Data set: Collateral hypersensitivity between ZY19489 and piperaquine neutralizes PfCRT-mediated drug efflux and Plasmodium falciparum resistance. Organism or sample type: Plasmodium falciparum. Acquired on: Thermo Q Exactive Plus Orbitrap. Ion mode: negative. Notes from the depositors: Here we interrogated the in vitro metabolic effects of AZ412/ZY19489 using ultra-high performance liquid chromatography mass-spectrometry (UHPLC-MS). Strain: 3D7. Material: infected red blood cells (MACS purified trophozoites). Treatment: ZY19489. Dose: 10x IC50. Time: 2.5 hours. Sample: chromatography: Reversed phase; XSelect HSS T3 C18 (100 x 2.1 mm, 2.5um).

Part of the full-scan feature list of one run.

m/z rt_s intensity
462.862 839 7.5e4
466.933 839 6.2e4
450.883 840 2.7e5
542.858 840 1.4e5
213.973 840 1.3e5
625.860 840 1.2e5
801.824 840 1.1e5
712.880 840 9.6e4
927.339 840 8.2e4
709.840 840 6.7e4
127.578 841 5.0e5
538.865 841 4.9e5
199.957 841 4.5e5
626.848 841 3.6e5
274.982 841 3.4e5
827.378 841 3.3e5
710.837 841 2.8e5
714.830 841 2.5e5
915.360 841 2.4e5
902.773 841 2.2e5
966.797 841 2.1e5
533.875 841 1.8e5
802.812 841 1.8e5
157.950 841 1.4e5
651.413 841 1.4e5
564.833 841 1.3e5
703.353 841 1.1e5
791.335 841 1.1e5
156.950 841 1.1e5
890.793 841 1.0e5
156.942 841 9.7e4
740.798 841 9.0e4
889.807 841 8.8e4
978.776 841 8.4e4
855.409 841 8.1e4
383.908 841 7.7e4
839.358 841 7.5e4
809.807 841 7.4e4
832.003 841 6.9e4
254.104 841 6.3e4
706.844 841 6.2e4
615.370 841 6.1e4
653.303 841 5.9e4
886.801 841 5.8e4
614.869 841 5.2e5
214.969 841 4.9e5
739.396 841 2.5e5
553.342 841 1.2e5
943.391 841 1.1e5
641.324 841 1.0e5
951.904 841 9.8e4
729.306 841 7.9e4
477.339 841 7.8e4
721.824 841 7.8e4
879.317 841 7.5e4
175.289 841 6.7e4
362.901 841 6.1e4
638.827 841 5.7e4
186.936 842 1.3e5
392.878 842 6.1e4
191.020 842 5.4e5
350.910 842 3.8e5
264.953 842 2.8e5
713.842 842 1.3e5
174.966 842 1.3e5
350.873 842 1.2e5
465.360 842 1.1e5
174.945 842 1.0e5
351.101 842 6.1e4
174.908 842 6.1e4
378.914 842 5.9e4
274.883 843 4.8e5
174.973 843 4.4e5
174.933 843 3.4e5
174.939 843 3.3e5
246.062 843 3.0e5
174.942 843 1.7e5
755.762 843 1.5e5
350.969 843 1.4e5
174.978 843 1.2e5
139.040 843 1.1e5
202.949 843 1.1e5
388.869 843 1.1e5
174.936 843 9.1e4
174.967 843 8.3e4
827.880 843 7.8e4
565.321 843 6.6e4
175.005 843 6.3e4
548.868 843 4.2e5
579.798 843 3.2e5
174.627 843 1.4e5
174.944 843 1.3e5
986.407 843 7.4e4
810.443 843 6.2e4
275.883 843 5.8e4
175.287 844 9.0e4
174.928 844 8.6e4
898.425 844 8.4e4
174.988 844 6.9e4
633.842 844 6.0e4
350.856 844 5.9e4
742.071 845 4.8e5
174.981 845 2.9e5
918.035 845 2.5e5
174.934 845 1.9e5
174.932 845 1.3e5
201.041 845 6.9e4
478.011 846 9.7e4
424.050 846 6.8e4
272.975 846 5.9e4
174.981 847 1.9e5
275.018 847 1.6e5
156.944 847 6.0e4
246.956 848 9.7e4
244.961 848 7.5e4
320.979 849 9.8e4
442.018 849 8.0e4
402.996 849 2.8e5
159.067 849 2.2e5
136.077 849 1.8e5
166.975 849 1.1e5
372.904 850 5.0e5
232.047 850 1.2e5
174.974 850 9.6e4
578.961 850 5.8e4
288.968 851 1.3e5
201.077 852 3.8e5
287.971 852 1.1e5
299.235 852 7.0e4
168.991 852 6.5e4
266.959 853 6.3e4
174.941 854 9.8e4
174.961 855 2.0e5
440.134 855 8.5e4
174.974 855 8.8e4
196.924 856 5.0e5
624.854 856 1.8e5
294.907 856 1.2e5
558.066 856 1.1e5
196.932 856 1.0e5
115.040 856 5.9e5
184.974 856 2.4e5
140.967 856 2.2e5
396.038 856 1.7e5
196.886 856 1.2e5
183.978 856 1.2e5
470.871 856 1.0e5
195.927 856 8.6e4
370.893 856 7.2e4
271.058 856 7.1e4
199.062 856 5.9e4
202.109 857 6.3e4
474.035 858 1.3e5
163.041 858 1.0e5
174.982 858 8.1e4
176.936 859 6.9e4
112.041 859 6.8e4
174.961 859 1.5e5
174.963 859 9.7e4
174.941 859 8.2e4
176.926 859 7.1e4
174.974 860 8.3e4
342.940 861 3.8e5
154.966 861 2.0e5
203.057 861 1.6e5
334.959 861 1.2e5
192.972 861 8.3e4
518.905 861 7.4e4
191.093 862 5.2e5
174.933 863 9.5e4
196.939 864 5.6e5
279.107 864 1.7e5
185.082 864 1.1e5
215.093 864 9.6e4
278.111 864 8.6e4
156.067 865 7.6e4
219.144 866 1.0e5
174.981 866 6.3e4
256.961 867 1.5e5
189.077 867 1.4e5
200.130 867 1.2e5
601.988 869 2.9e5
174.961 869 1.3e5
171.067 870 4.9e5
276.989 870 2.9e5
260.151 870 1.3e5
246.135 870 6.3e4
161.082 870 3.6e5
160.936 870 1.7e5
211.098 870 1.2e5
304.080 870 6.2e4
179.035 872 1.0e5
281.123 872 7.4e4
261.096 874 8.2e4
189.094 875 2.9e5
259.098 875 1.4e5
258.102 875 1.1e5
251.112 875 1.4e5
250.116 875 7.1e4
188.098 876 7.7e4
196.977 876 1.2e5
229.109 876 5.9e4
415.356 879 2.6e5
199.062 879 9.8e4
286.240 880 5.4e5
422.089 880 3.1e5
303.084 880 7.6e4
169.049 880 6.4e4
217.004 881 3.4e5
233.104 881 2.7e5
158.083 881 1.1e5
215.177 881 9.0e4
215.093 881 8.5e4
305.046 883 2.8e5
157.051 884 1.1e5
272.115 884 1.4e5
228.125 884 1.2e5
174.961 884 7.7e4
268.120 885 5.2e5
211.098 885 1.8e5
163.041 886 1.1e5
182.989 887 1.7e5
205.072 888 7.7e4
341.246 888 6.0e4
355.262 889 2.3e5
191.093 889 1.9e5
198.078 891 4.0e5
233.159 891 6.6e4
313.130 892 6.6e4
457.604 893 8.7e4
232.156 893 5.7e5
219.088 894 1.0e5
163.062 894 6.5e4
268.133 894 6.3e4
333.112 894 2.3e5
481.086 894 7.5e4
151.020 895 1.3e5
217.072 896 4.8e5
495.082 896 6.1e4
208.135 896 4.0e5
195.027 896 1.6e5
203.035 896 1.0e5
202.039 896 7.8e4
306.046 897 7.2e4
136.077 898 1.5e5
224.057 898 6.3e4
239.034 899 8.1e4
262.039 900 3.9e5
219.028 900 3.6e5
261.042 900 2.5e5
263.035 900 2.5e5
244.156 900 1.2e5
187.062 900 8.8e4
131.014 900 8.4e4
175.021 900 7.2e4
133.032 900 5.8e4
217.035 901 2.4e5
169.088 901 1.8e5
221.024 901 1.2e5
151.023 901 8.4e4
217.051 901 6.1e4
216.039 901 6.0e4
304.178 901 9.2e4
218.032 902 4.7e5
219.031 902 6.8e4
150.024 902 9.3e4
220.027 903 1.3e5
238.038 903 1.0e5
289.167 904 1.5e5
194.031 904 1.5e5
163.062 904 8.4e4
179.015 904 7.9e4
260.046 904 7.3e4
174.025 904 5.9e4
178.019 904 5.8e4
333.112 904 3.0e5
344.136 904 7.2e4
165.039 904 7.2e4
495.082 904 7.0e4
284.115 904 6.9e4
323.132 904 6.6e4
209.010 905 1.4e5
481.086 905 8.3e4
270.136 905 6.4e4
207.030 905 1.2e5
385.188 905 6.5e4
129.056 906 1.9e5
320.063 907 3.3e5
286.240 908 5.5e5
317.121 908 2.2e5
287.130 908 1.2e5
315.128 908 8.0e4
185.100 908 7.0e4
202.114 909 4.9e5
246.121 909 3.2e5
241.106 909 2.9e5
316.125 909 2.2e5
271.121 909 1.9e5
326.203 909 1.6e5
357.050 909 1.4e5
286.133 909 9.0e4
221.121 909 7.1e4
333.193 909 7.1e4
167.072 909 6.3e4
263.135 909 5.7e4
264.132 910 5.1e5
263.112 910 1.1e5
341.196 910 6.3e4
284.224 910 7.5e4
159.124 911 9.8e4
217.126 911 9.0e4
358.225 911 8.1e4
159.109 911 6.9e4
159.049 911 6.5e4
388.272 911 2.4e5
179.035 911 1.7e5
392.267 911 6.0e4
261.097 913 1.3e5
169.062 913 6.6e4
345.277 913 2.4e5
224.130 913 1.1e5
186.078 913 9.1e4
245.121 913 7.2e4
260.100 913 6.7e4
165.039 913 5.9e4
242.141 914 1.2e5
401.340 914 1.1e5
258.135 914 9.7e4
231.088 914 9.6e4
242.213 914 7.8e4
156.103 915 6.2e5
187.098 915 6.1e5
214.146 915 1.1e5
181.015 916 7.8e4
226.146 917 5.9e5
198.114 917 1.9e5
127.002 917 7.6e4
313.184 917 6.9e4
189.094 918 2.8e5
385.188 918 2.8e5
123.625 918 2.6e5
323.132 918 2.3e5
250.116 918 2.2e5
259.098 918 1.9e5
191.093 918 1.6e5
227.091 918 1.1e5
439.160 918 1.0e5
305.198 918 1.0e5
455.230 918 9.8e4
480.089 918 8.4e4
401.183 918 6.4e4
337.148 918 6.3e4
481.086 918 3.4e5
495.082 918 1.2e5
374.256 918 1.1e5
360.131 918 9.7e4
304.554 918 8.1e4
230.140 918 6.3e4
251.112 919 4.3e5
344.136 919 2.4e5
258.102 919 1.5e5
232.105 919 7.8e4
163.062 919 6.9e4
188.098 919 6.7e4
322.135 919 5.9e4
442.210 920 3.2e5
357.168 920 1.9e5
215.093 920 1.0e5
471.225 920 1.0e5
174.961 920 7.1e4
235.097 920 6.0e4
145.090 920 6.4e4
226.070 921 6.3e4
143.072 921 4.8e5
186.114 921 2.6e5
279.107 921 2.1e5
278.111 921 1.0e5
174.954 921 9.2e4
203.093 922 5.8e4
225.114 923 4.7e5
243.172 923 9.1e4
261.135 923 8.0e4
170.119 924 3.9e5
233.104 924 2.4e5
188.093 924 1.7e5
657.944 924 1.0e5
204.125 924 8.3e4
258.208 924 7.4e4
170.083 924 5.4e5
219.088 924 1.1e5
155.002 924 1.1e5
503.961 924 8.8e4
290.198 924 8.4e4
465.984 925 2.1e5
168.104 927 2.2e5
189.077 927 1.7e5
399.324 927 1.5e5
579.029 927 1.2e5
302.162 927 7.6e4
243.124 927 5.7e4
